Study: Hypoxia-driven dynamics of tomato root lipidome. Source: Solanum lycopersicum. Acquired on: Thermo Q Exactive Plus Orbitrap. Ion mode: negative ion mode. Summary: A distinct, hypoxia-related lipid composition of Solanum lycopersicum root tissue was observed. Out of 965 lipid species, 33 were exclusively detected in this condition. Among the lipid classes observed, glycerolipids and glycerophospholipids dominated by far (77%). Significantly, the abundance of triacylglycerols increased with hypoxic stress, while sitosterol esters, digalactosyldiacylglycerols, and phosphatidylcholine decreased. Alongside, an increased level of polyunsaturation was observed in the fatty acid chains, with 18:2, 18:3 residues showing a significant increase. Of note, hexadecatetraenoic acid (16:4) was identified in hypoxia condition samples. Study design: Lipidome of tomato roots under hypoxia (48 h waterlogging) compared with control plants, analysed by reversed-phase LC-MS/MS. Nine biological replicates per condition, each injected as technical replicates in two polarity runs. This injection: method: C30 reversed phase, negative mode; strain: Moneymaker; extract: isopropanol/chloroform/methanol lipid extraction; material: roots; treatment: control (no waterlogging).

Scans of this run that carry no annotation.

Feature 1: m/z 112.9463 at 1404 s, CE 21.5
(68.9942, 100)

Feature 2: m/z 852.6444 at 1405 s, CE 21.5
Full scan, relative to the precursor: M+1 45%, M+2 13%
(100.9321, 12) (115.9194, 40) (158.9743, 100) (178.9048, 5)
(277.2171, 80) (318.3079, 4) (395.3867, 20) (611.8238, 5)
(852.6528, 49)

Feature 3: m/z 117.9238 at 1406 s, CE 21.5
(99.9243, 56) (100.9243, 9) (101.9225, 2) (117.9272, 100)

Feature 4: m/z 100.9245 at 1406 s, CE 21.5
(99.9243, 32) (100.8969, 1) (100.9245, 34) (100.9321, 100)

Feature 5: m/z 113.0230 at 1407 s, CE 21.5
(68.9942, 100)

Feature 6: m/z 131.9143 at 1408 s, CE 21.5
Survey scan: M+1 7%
(70.6398, 7) (70.6440, 8) (99.9241, 12) (100.9323, 6)
(115.9193, 100)

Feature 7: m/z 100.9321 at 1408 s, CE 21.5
(99.9243, 35) (100.9245, 39) (100.9321, 100) (100.9659, 1)

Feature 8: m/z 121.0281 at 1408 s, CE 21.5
(52.3966, 3) (56.3925, 4) (59.0918, 3) (59.2642, 3)
(60.3427, 3) (61.0518, 3) (71.2041, 3) (71.2124, 13)
(71.2163, 5) (74.4349, 3) (97.3185, 3) (99.3231, 3)
(121.0281, 100)

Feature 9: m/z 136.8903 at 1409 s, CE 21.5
(93.0331, 13) (93.0443, 5) (116.9532, 3) (136.8905, 100)

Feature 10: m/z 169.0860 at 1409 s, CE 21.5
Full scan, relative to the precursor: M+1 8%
(71.0485, 6) (125.0594, 9) (125.0957, 100) (159.1087, 5)
(169.0858, 45)

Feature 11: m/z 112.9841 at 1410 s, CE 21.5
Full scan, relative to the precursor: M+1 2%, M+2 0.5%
(68.9942, 100) (112.9841, 11)

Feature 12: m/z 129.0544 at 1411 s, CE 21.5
(85.0280, 100) (88.0000, 39) (99.9245, 50) (129.0537, 51)

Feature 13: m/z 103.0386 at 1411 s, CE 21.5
(57.0330, 100) (59.0122, 12) (59.0486, 25) (100.9246, 12)
(103.0384, 47)

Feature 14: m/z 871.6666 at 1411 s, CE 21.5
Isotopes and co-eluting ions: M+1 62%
(87.8779, 84) (89.9573, 100) (278.0865, 87) (649.6455, 89)
(650.7584, 96)

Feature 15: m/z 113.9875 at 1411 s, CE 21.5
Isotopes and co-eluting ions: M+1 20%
(68.9942, 100) (69.9976, 85) (71.1027, 10) (97.9297, 6)
(113.9875, 18)

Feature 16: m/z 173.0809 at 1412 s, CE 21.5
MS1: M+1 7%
(59.0123, 5) (99.9239, 8) (111.0803, 43) (150.8176, 6)
(173.0809, 100)

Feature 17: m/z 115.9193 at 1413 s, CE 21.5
(70.6594, 1) (70.6638, 1) (99.9243, 11) (115.9193, 100)

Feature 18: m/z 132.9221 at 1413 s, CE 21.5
(100.9321, 7) (115.9193, 100) (116.9195, 4) (132.9220, 21)

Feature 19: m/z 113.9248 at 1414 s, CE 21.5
(68.9942, 100) (69.9976, 88) (70.9221, 9) (70.9267, 6)
(97.9299, 8) (113.9248, 77)

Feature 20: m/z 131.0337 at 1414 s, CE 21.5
(70.0070, 100) (85.0643, 14) (87.0437, 27) (99.9244, 34)
(113.9248, 79) (131.0337, 14)

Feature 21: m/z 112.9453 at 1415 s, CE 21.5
(68.9942, 100)

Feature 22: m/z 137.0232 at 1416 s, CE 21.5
(93.0331, 78) (93.0443, 34) (137.0233, 100)

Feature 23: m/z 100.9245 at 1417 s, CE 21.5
(73.8999, 2) (100.9245, 100)

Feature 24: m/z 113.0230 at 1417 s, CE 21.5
(68.9942, 100)

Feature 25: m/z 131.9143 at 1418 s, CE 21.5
(99.9242, 7) (100.9320, 5) (115.9193, 100)

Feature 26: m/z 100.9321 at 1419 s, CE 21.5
(99.9243, 36) (100.9245, 34) (100.9321, 100) (100.9440, 13)

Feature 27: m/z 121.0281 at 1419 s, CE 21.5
(57.0299, 3) (60.3752, 3) (70.3482, 16) (70.3524, 6)
(70.4402, 3) (71.4337, 3) (91.8303, 3) (94.0282, 4)
(103.3317, 3) (121.0281, 100)

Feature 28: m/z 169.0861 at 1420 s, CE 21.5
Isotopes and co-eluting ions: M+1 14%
(71.0485, 9) (85.0816, 6) (125.0593, 8) (125.0957, 100)
(169.0859, 34)

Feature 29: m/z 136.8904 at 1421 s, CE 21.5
(65.9973, 3) (77.9061, 3) (89.9195, 3) (93.0331, 17)
(93.0444, 5) (136.8905, 100)

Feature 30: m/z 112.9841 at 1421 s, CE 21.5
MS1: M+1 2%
(68.9942, 100) (112.9842, 10)
